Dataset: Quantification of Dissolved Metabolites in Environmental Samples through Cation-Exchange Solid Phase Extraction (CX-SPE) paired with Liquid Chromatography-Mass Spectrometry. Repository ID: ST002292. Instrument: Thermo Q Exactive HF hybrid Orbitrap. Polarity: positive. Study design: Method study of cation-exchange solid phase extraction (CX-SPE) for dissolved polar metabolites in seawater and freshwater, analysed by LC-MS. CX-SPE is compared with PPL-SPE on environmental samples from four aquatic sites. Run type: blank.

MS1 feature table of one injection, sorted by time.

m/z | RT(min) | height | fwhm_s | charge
246.170 | 1.60 | 4.5e4 | 10 | -
279.180 | 1.60 | 3.4e4 | 8 | -
354.249 | 1.60 | 2.6e4 | 9 | -
135.117 | 1.60 | 2.4e4 | 8 | -
137.096 | 1.60 | 2.3e4 | 13 | -
149.014 | 1.60 | 1.8e4 | 9 | -
235.154 | 1.61 | 6.2e4 | 9 | -
239.128 | 1.61 | 5.8e4 | 11 | -
195.138 | 1.61 | 5.4e4 | 9 | -
274.201 | 1.61 | 3.8e4 | 11 | -
213.148 | 1.61 | 3.4e4 | 10 | -
157.122 | 1.61 | 2.4e4 | 5 | -
202.180 | 1.61 | 2.2e4 | 7 | -
199.169 | 1.61 | 2.1e4 | 5 | -
128.071 | 1.61 | 1.6e4 | 8 | -
163.075 | 1.63 | 9.2e4 | 15 | -
172.170 | 1.63 | 8.2e4 | 11 | -
181.122 | 1.63 | 5.6e4 | 10 | -
95.086 | 1.63 | 5.5e4 | 53 | -
316.176 | 1.63 | 2.3e4 | 12 | -
121.101 | 1.64 | 3.5e4 | 14 | -
144.102 | 1.64 | 2.4e4 | 18 | -
101.060 | 1.66 | 8.6e4 | 13 | -
211.133 | 1.66 | 6.7e4 | 11 | -
167.107 | 1.66 | 6.4e4 | 12 | -
209.154 | 1.66 | 5.5e4 | 26 | -
226.123 | 1.66 | 4.9e4 | 17 | -
191.164 | 1.66 | 4.1e4 | 9 | -
224.186 | 1.66 | 3.9e4 | 7 | -
280.212 | 1.66 | 3.6e4 | 7 | -
202.144 | 1.66 | 3.5e4 | 9 | -
185.118 | 1.66 | 3.3e4 | 8 | -
249.170 | 1.66 | 3.2e4 | 9 | -
107.086 | 1.66 | 3.0e4 | 43 | -
229.144 | 1.66 | 3.0e4 | 10 | -
284.186 | 1.66 | 2.9e4 | 9 | -
227.128 | 1.66 | 2.8e4 | 15 | -
252.181 | 1.66 | 2.4e4 | 6 | -
266.196 | 1.66 | 2.2e4 | 5 | -
241.144 | 1.66 | 2.1e4 | 8 | -
326.254 | 1.67 | 9.8e4 | 12 | -
207.159 | 1.67 | 8.7e4 | 8 | -
192.138 | 1.67 | 7.9e4 | 12 | -
257.057 | 1.67 | 7.5e4 | 10 | -
274.084 | 1.67 | 7.1e4 | 10 | -
342.212 | 1.67 | 6.5e4 | 9 | -
219.123 | 1.67 | 5.3e4 | 8 | -
302.244 | 1.67 | 5.0e4 | 12 | -
236.149 | 1.67 | 4.4e4 | 8 | -
188.128 | 1.67 | 4.2e4 | 8 | -
295.212 | 1.67 | 4.0e4 | 10 | -
111.044 | 1.67 | 3.9e4 | 10 | -
264.181 | 1.67 | 3.4e4 | 7 | -
386.239 | 1.67 | 3.4e4 | 10 | -
155.070 | 1.67 | 3.2e4 | 8 | -
216.159 | 1.67 | 3.0e4 | 13 | -
244.155 | 1.67 | 3.0e4 | 7 | -
164.144 | 1.67 | 3.0e4 | 13 | -
199.097 | 1.67 | 2.9e4 | 7 | -
280.176 | 1.67 | 2.8e4 | 10 | -
247.166 | 1.67 | 2.7e4 | 81 | -
193.159 | 1.67 | 2.6e4 | 18 | -
225.148 | 1.67 | 2.4e4 | 11 | -
192.102 | 1.67 | 2.4e4 | 11 | -
263.149 | 1.67 | 2.4e4 | 6 | -
211.169 | 1.67 | 2.4e4 | 21 | -
139.112 | 1.67 | 2.3e4 | 9 | -
149.096 | 1.67 | 2.2e4 | 14 | -
214.180 | 1.67 | 2.1e4 | 20 | -
150.128 | 1.69 | 6.1e4 | 10 | -
296.243 | 1.69 | 5.2e4 | 9 | -
262.165 | 1.69 | 5.2e4 | 10 | -
105.034 | 1.69 | 4.6e4 | 15 | -
171.102 | 1.69 | 3.9e4 | 7 | -
169.086 | 1.69 | 3.5e4 | 9 | -
159.081 | 1.69 | 3.4e4 | 10 | -
193.122 | 1.69 | 3.4e4 | 13 | -
178.159 | 1.69 | 2.7e4 | 11 | -
162.128 | 1.69 | 2.7e4 | 8 | -
289.249 | 1.69 | 2.4e4 | 11 | -
140.143 | 1.69 | 2.3e4 | 37 | -
93.070 | 1.69 | 2.3e4 | 9 | -
220.170 | 1.69 | 2.3e4 | 16 | -
179.107 | 1.69 | 2.2e4 | 13 | -
107.071 | 1.71 | 7.4e4 | 9 | -
180.160 | 1.71 | 5.9e4 | 8 | -
220.133 | 1.71 | 4.7e4 | 15 | -
281.160 | 1.71 | 3.8e4 | 8 | -
227.164 | 1.71 | 2.6e4 | 8 | -
135.081 | 1.71 | 2.4e4 | 17 | -
246.134 | 1.71 | 1.9e4 | 10 | -
180.102 | 1.72 | 6.3e4 | 42 | -
286.249 | 1.72 | 5.4e4 | 29 | -
279.086 | 1.72 | 4.9e4 | 7 | -
115.076 | 1.72 | 4.7e4 | 12 | -
169.122 | 1.72 | 3.3e4 | 14 | -
111.081 | 1.72 | 3.3e4 | 28 | -
284.207 | 1.72 | 3.3e4 | 13 | -
216.124 | 1.72 | 2.9e4 | 36 | -
125.096 | 1.72 | 2.3e4 | 9 | -
318.300 | 1.72 | 2.3e4 | 8 | -
391.190 | 1.72 | 2.1e4 | 19 | -
164.107 | 1.74 | 1.0e5 | 11 | -
282.191 | 1.74 | 7.5e4 | 8 | -
281.196 | 1.74 | 5.0e4 | 9 | -
358.244 | 1.74 | 4.8e4 | 9 | -
211.097 | 1.74 | 4.1e4 | 9 | -
297.191 | 1.74 | 4.1e4 | 16 | -
151.123 | 1.74 | 4.0e4 | 8 | -
202.108 | 1.74 | 3.9e4 | 7 | -
151.112 | 1.74 | 3.5e4 | 16 | -
215.127 | 1.74 | 3.4e4 | 17 | -
105.070 | 1.74 | 3.3e4 | 50 | -
180.138 | 1.74 | 3.3e4 | 14 | -
197.117 | 1.74 | 3.1e4 | 17 | -
208.170 | 1.74 | 2.8e4 | 120 | -
182.154 | 1.74 | 2.6e4 | 14 | -
109.065 | 1.74 | 2.5e4 | 14 | -
133.101 | 1.74 | 2.4e4 | 9 | -
200.165 | 1.74 | 2.4e4 | 15 | -
506.206 | 1.74 | 2.4e4 | 23 | -
200.128 | 1.74 | 2.3e4 | 14 | -
228.160 | 1.74 | 2.2e4 | 11 | -
100.087 | 1.74 | 2.2e4 | 8 | -
195.113 | 1.74 | 2.1e4 | 7 | -
168.138 | 1.74 | 2.0e4 | 11 | -
191.128 | 1.75 | 4.4e4 | 9 | -
155.107 | 1.75 | 4.2e4 | 20 | -
198.185 | 1.75 | 3.7e4 | 48 | -
227.183 | 1.75 | 3.2e4 | 15 | -
244.133 | 1.75 | 3.1e4 | 108 | -
172.112 | 1.75 | 3.1e4 | 9 | -
260.186 | 1.75 | 2.9e4 | 4 | -
207.124 | 1.75 | 2.6e4 | 11 | -
288.181 | 1.75 | 2.0e4 | 8 | -
130.123 | 1.77 | 9.8e4 | 9 | -
181.101 | 1.77 | 9.6e4 | 12 | -
194.154 | 1.77 | 9.5e4 | 13 | -
238.165 | 1.77 | 8.9e4 | 7 | -
237.170 | 1.77 | 8.8e4 | 7 | -
476.307 | 1.77 | 8.3e4 | 13 | -
384.222 | 1.77 | 6.6e4 | 134 | -
328.233 | 1.77 | 3.1e4 | 7 | -
240.143 | 1.77 | 3.0e4 | 15 | -
123.117 | 1.77 | 3.0e4 | 15 | -
208.133 | 1.77 | 2.8e4 | 11 | -
484.058 | 1.77 | 2.6e4 | 8 | -
161.096 | 1.77 | 2.5e4 | 127 | -
273.254 | 1.77 | 2.5e4 | 37 | -
179.118 | 1.77 | 2.2e4 | 20 | -
170.154 | 1.77 | 2.1e4 | 8 | -
183.102 | 1.78 | 7.3e4 | 10 | -
109.102 | 1.78 | 5.0e4 | 31 | -
265.165 | 1.78 | 4.2e4 | 8 | -
218.139 | 1.78 | 3.1e4 | 12 | -
708.511 | 1.78 | 2.3e4 | 11 | -
174.149 | 1.80 | 6.0e4 | 12 | -
172.133 | 1.80 | 4.9e4 | 14 | -
154.123 | 1.80 | 3.1e4 | 32 | -
176.107 | 1.80 | 2.3e4 | 12 | -
179.064 | 1.82 | 6.1e4 | 12 | -
166.123 | 1.82 | 3.2e4 | 23 | -
226.165 | 1.82 | 2.1e4 | 4 | -
209.138 | 1.83 | 9.0e4 | 7 | -
106.066 | 1.83 | 7.3e4 | 16 | -
230.175 | 1.83 | 4.4e4 | 9 | -
288.228 | 1.83 | 2.9e4 | 5 | -
268.176 | 1.83 | 2.7e4 | 5 | -
358.207 | 1.83 | 2.6e4 | 4 | -
187.079 | 1.85 | 1.1e5 | 8 | -
210.170 | 1.85 | 1.0e5 | 8 | -
212.164 | 1.85 | 8.9e4 | 8 | -
117.091 | 1.85 | 8.0e4 | 12 | -
136.076 | 1.85 | 7.5e4 | 10 | -
148.112 | 1.85 | 6.8e4 | 15 | -
267.180 | 1.85 | 5.8e4 | 11 | -
215.978 | 1.85 | 5.4e4 | 7 | -
286.157 | 1.85 | 4.9e4 | 11 | -
162.091 | 1.85 | 3.7e4 | 21 | -
154.159 | 1.85 | 2.7e4 | 14 | -
273.147 | 1.85 | 2.6e4 | 10 | -
230.118 | 1.85 | 1.9e4 | 10 | -
371.228 | 1.86 | 8.5e4 | 9 | -
184.170 | 1.86 | 3.1e4 | 12 | -
167.118 | 1.86 | 2.4e4 | 26 | -
381.110 | 1.86 | 2.4e4 | 8 | -
124.040 | 1.86 | 2.2e4 | 8 | -
61.049 | 1.86 | 2.0e4 | 16 | -
170.027 | 1.86 | 1.8e4 | 6 | -
181.097 | 1.86 | 1.8e4 | 9 | -
168.102 | 1.88 | 7.7e4 | 7 | -
223.154 | 1.88 | 7.1e4 | 8 | -
314.180 | 1.88 | 5.6e4 | 10 | -
398.265 | 1.88 | 3.2e4 | 30 | -
406.056 | 1.88 | 2.4e4 | 8 | -
411.260 | 1.88 | 2.2e4 | 16 | -
227.242 | 1.88 | 2.1e4 | 7 | -
663.453 | 1.88 | 2.1e4 | 5 | -
128.107 | 1.89 | 7.6e4 | 23 | -
490.286 | 1.89 | 4.7e4 | 8 | -
156.081 | 1.89 | 4.1e4 | 14 | -
259.166 | 1.89 | 3.0e4 | 8 | -
186.068 | 1.89 | 3.0e4 | 8 | -
288.181 | 1.89 | 3.0e4 | 5 | -
182.139 | 1.89 | 3.0e4 | 4 | -
301.177 | 1.89 | 2.6e4 | 13 | -
340.197 | 1.89 | 2.6e4 | 10 | -
247.166 | 1.89 | 2.1e4 | 7 | -
316.176 | 1.89 | 2.1e4 | 14 | -
225.123 | 1.89 | 2.1e4 | 10 | -
180.113 | 1.89 | 1.9e4 | 6 | -
255.207 | 1.89 | 1.9e4 | 24 | -
257.152 | 1.91 | 8.6e4 | 30 | -
134.090 | 1.91 | 7.6e4 | 10 | -
134.097 | 1.91 | 5.3e4 | 10 | -
151.087 | 1.91 | 5.0e4 | 42 | -
353.207 | 1.91 | 4.0e4 | 31 | -
722.510 | 1.91 | 3.8e4 | 141 | -
216.095 | 1.91 | 3.0e4 | 20 | -
141.091 | 1.91 | 2.9e4 | 31 | -
154.098 | 1.91 | 2.5e4 | 22 | -
236.082 | 1.91 | 2.3e4 | 7 | -
303.191 | 1.91 | 2.1e4 | 7 | -
261.160 | 1.91 | 1.9e4 | 12 | -
152.107 | 1.92 | 5.7e4 | 20 | -
133.084 | 1.92 | 5.1e4 | 9 | -
201.113 | 1.92 | 4.4e4 | 14 | -
372.260 | 1.92 | 3.3e4 | 7 | -
512.504 | 1.92 | 2.9e4 | 29 | -
317.128 | 1.92 | 2.7e4 | 4 | -
371.327 | 1.92 | 2.0e4 | 18 | -
230.212 | 1.92 | 2.0e4 | 7 | -
141.139 | 1.92 | 2.0e4 | 13 | -
115.095 | 1.92 | 1.9e4 | 7 | -
252.049 | 1.92 | 1.9e4 | 7 | -
298.157 | 1.94 | 3.5e4 | 14 | -
299.161 | 1.94 | 3.2e4 | 46 | -
366.211 | 1.94 | 3.2e4 | 113 | -
156.077 | 1.94 | 2.4e4 | 21 | -
328.233 | 1.96 | 9.1e4 | 8 | -
358.234 | 1.96 | 3.1e4 | 31 | -
245.138 | 1.96 | 2.7e4 | 6 | -
211.294 | 1.96 | 2.1e4 | 6 | -
212.901 | 1.96 | 1.9e4 | 5 | -
163.123 | 1.97 | 4.5e4 | 12 | -
235.118 | 1.97 | 2.7e4 | 7 | -
298.186 | 1.97 | 2.4e4 | 5 | -
192.160 | 1.99 | 7.5e4 | 8 | -
179.128 | 1.99 | 4.3e4 | 7 | -
67.030 | 1.99 | 2.2e4 | 6 | -
186.113 | 1.99 | 2.1e4 | 9 | -
152.118 | 1.99 | 1.7e4 | 10 | -
209.138 | 2.00 | 9.1e4 | 7 | -
143.107 | 2.00 | 6.6e4 | 8 | -
151.092 | 2.00 | 5.4e4 | 8 | -
125.096 | 2.00 | 3.9e4 | 11 | -
708.512 | 2.00 | 2.1e4 | 20 | -
126.078 | 2.02 | 4.0e4 | 73 | -
213.160 | 2.02 | 2.5e4 | 23 | -
109.065 | 2.02 | 2.0e4 | 11 | -
234.185 | 2.02 | 1.9e4 | 22 | -
253.128 | 2.02 | 1.8e4 | 7 | -
289.176 | 2.02 | 1.7e4 | 7 | -
249.124 | 2.02 | 1.7e4 | 7 | -
717.127 | 2.02 | 1.6e4 | 6 | -
198.149 | 2.03 | 1.0e5 | 7 | -
123.092 | 2.03 | 8.8e4 | 138 | -
296.170 | 2.03 | 7.1e4 | 11 | -
193.134 | 2.03 | 6.9e4 | 138 | -
216.159 | 2.03 | 4.7e4 | 7 | -
297.202 | 2.03 | 4.3e4 | 5 | -
274.213 | 2.03 | 4.0e4 | 5 | -
248.186 | 2.03 | 2.9e4 | 5 | -
185.117 | 2.03 | 2.7e4 | 8 | -
170.154 | 2.03 | 2.3e4 | 12 | -
406.057 | 2.03 | 2.3e4 | 43 | -
467.147 | 2.03 | 2.3e4 | 7 | -
108.056 | 2.03 | 1.9e4 | 8 | -
261.131 | 2.05 | 4.5e4 | 7 | -
165.091 | 2.05 | 4.4e4 | 7 | -
137.096 | 2.05 | 3.1e4 | 20 | -
246.134 | 2.05 | 2.8e4 | 38 | -
354.051 | 2.05 | 2.6e4 | 7 | -
331.201 | 2.05 | 2.3e4 | 11 | -
536.165 | 2.05 | 2.3e4 | 18 | -
318.170 | 2.05 | 2.2e4 | 11 | -
163.087 | 2.05 | 2.1e4 | 5 | -
680.480 | 2.07 | 2.8e4 | 16 | -
274.165 | 2.07 | 2.3e4 | 7 | -
124.112 | 2.07 | 2.0e4 | 7 | -
296.141 | 2.08 | 2.8e4 | 10 | -
254.160 | 2.08 | 2.5e4 | 5 | -
146.097 | 2.08 | 2.5e4 | 14 | -
89.035 | 2.08 | 1.8e4 | 7 | -
191.092 | 2.10 | 5.6e4 | 6 | -
143.118 | 2.10 | 2.6e4 | 22 | -
179.118 | 2.10 | 2.6e4 | 47 | -
196.170 | 2.10 | 2.3e4 | 10 | -
238.165 | 2.10 | 1.5e4 | 5 | -
117.103 | 2.11 | 3.3e4 | 48 | -
136.112 | 2.11 | 3.1e4 | 21 | -
145.076 | 2.11 | 2.6e4 | 35 | -
262.144 | 2.11 | 2.3e4 | 26 | -
180.160 | 2.11 | 2.0e4 | 16 | -
152.118 | 2.11 | 1.5e4 | 8 | -
97.065 | 2.13 | 3.9e4 | 27 | -
149.014 | 2.13 | 2.3e4 | 10 | -
227.231 | 2.13 | 2.1e4 | 9 | -
105.034 | 2.13 | 2.1e4 | 15 | -
78.956 | 2.13 | 1.7e4 | 9 | -
253.176 | 2.14 | 3.8e4 | 5 | -
372.961 | 2.14 | 2.3e4 | 23 | -
85.040 | 2.14 | 2.0e4 | 15 | -
144.928 | 2.14 | 2.0e4 | 15 | -
124.040 | 2.14 | 1.9e4 | 6 | -
313.143 | 2.14 | 1.9e4 | 14 | -
174.112 | 2.16 | 4.5e4 | 20 | -
386.238 | 2.16 | 3.6e4 | 5 | -
194.129 | 2.16 | 2.5e4 | 23 | -
663.453 | 2.16 | 2.3e4 | 11 | -
210.185 | 2.16 | 2.2e4 | 8 | -
111.081 | 2.16 | 2.0e4 | 13 | -
341.181 | 2.17 | 7.0e4 | 7 | -
355.102 | 2.17 | 3.4e4 | 38 | -
67.030 | 2.17 | 1.8e4 | 8 | -
232.155 | 2.19 | 7.6e4 | 8 | -
204.123 | 2.19 | 6.3e4 | 6 | -
169.086 | 2.19 | 5.9e4 | 5 | -
343.296 | 2.19 | 5.8e4 | 133 | -
187.097 | 2.19 | 5.6e4 | 8 | -
123.081 | 2.19 | 5.5e4 | 10 | -
136.100 | 2.19 | 4.7e4 | 8 | -
148.076 | 2.19 | 2.8e4 | 23 | -
252.181 | 2.19 | 2.6e4 | 5 | -
506.040 | 2.19 | 2.4e4 | 21 | -
165.102 | 2.21 | 5.8e4 | 40 | -
134.090 | 2.21 | 3.8e4 | 8 | -
137.071 | 2.21 | 3.6e4 | 40 | -
245.139 | 2.21 | 3.6e4 | 4 | -
463.230 | 2.21 | 2.4e4 | 6 | -
127.050 | 2.21 | 1.7e4 | 7 | -
181.026 | 2.22 | 8.6e4 | 5 | -
239.079 | 2.22 | 4.3e4 | 4 | -
198.053 | 2.22 | 2.8e4 | 4 | -
399.972 | 2.22 | 2.7e4 | 36 | -
130.061 | 2.22 | 2.0e4 | 10 | -
227.175 | 2.24 | 8.1e4 | 6 | -
217.107 | 2.24 | 7.5e4 | 5 | -
155.107 | 2.24 | 6.1e4 | 5 | -
151.033 | 2.24 | 4.0e4 | 8 | -
260.150 | 2.24 | 3.9e4 | 6 | -
182.118 | 2.24 | 2.9e4 | 30 | -
61.049 | 2.24 | 2.3e4 | 37 | -
261.121 | 2.24 | 2.1e4 | 9 | -
184.133 | 2.25 | 7.2e4 | 7 | -
280.176 | 2.25 | 5.6e4 | 4 | -
198.112 | 2.25 | 4.7e4 | 7 | -
200.128 | 2.25 | 4.5e4 | 7 | -
245.150 | 2.25 | 4.2e4 | 11 | -
202.144 | 2.25 | 3.8e4 | 4 | -
225.123 | 2.25 | 3.5e4 | 23 | -
147.092 | 2.25 | 3.2e4 | 19 | -
98.061 | 2.25 | 3.2e4 | 21 | -
140.071 | 2.25 | 2.4e4 | 17 | -
381.110 | 2.25 | 2.2e4 | 23 | -
165.139 | 2.25 | 2.2e4 | 9 | -
289.176 | 2.25 | 2.2e4 | 14 | -
243.134 | 2.25 | 2.1e4 | 13 | -
184.097 | 2.25 | 2.0e4 | 12 | -
202.108 | 2.25 | 2.0e4 | 13 | -
185.129 | 2.25 | 1.9e4 | 13 | -
207.123 | 2.27 | 1.0e5 | 6 | -
235.118 | 2.27 | 1.0e5 | 4 | -
142.086 | 2.27 | 8.3e4 | 37 | -
192.096 | 2.27 | 7.5e4 | 4 | -
210.113 | 2.27 | 6.5e4 | 7 | -
154.086 | 2.27 | 5.9e4 | 11 | -
156.102 | 2.27 | 5.7e4 | 11 | -
506.206 | 2.27 | 5.6e4 | 10 | -
247.167 | 2.27 | 5.4e4 | 6 | -
181.097 | 2.27 | 4.6e4 | 6 | -
172.097 | 2.27 | 4.0e4 | 7 | -
158.118 | 2.27 | 3.9e4 | 11 | -
134.060 | 2.27 | 3.8e4 | 6 | -
209.129 | 2.27 | 3.5e4 | 12 | -
311.196 | 2.27 | 3.5e4 | 5 | -
87.045 | 2.27 | 3.1e4 | 8 | -
180.113 | 2.27 | 3.1e4 | 18 | -
226.108 | 2.27 | 3.0e4 | 13 | -
244.264 | 2.27 | 3.0e4 | 30 | -
227.139 | 2.27 | 2.9e4 | 59 | -
304.176 | 2.27 | 2.8e4 | 8 | -
183.113 | 2.27 | 2.8e4 | 5 | -
169.097 | 2.27 | 2.8e4 | 42 | -
175.098 | 2.27 | 2.7e4 | 43 | -
141.102 | 2.27 | 2.6e4 | 25 | -
191.129 | 2.27 | 2.5e4 | 20 | -
113.060 | 2.27 | 2.2e4 | 14 | -
216.124 | 2.27 | 2.1e4 | 14 | -
102.055 | 2.27 | 2.0e4 | 39 | -
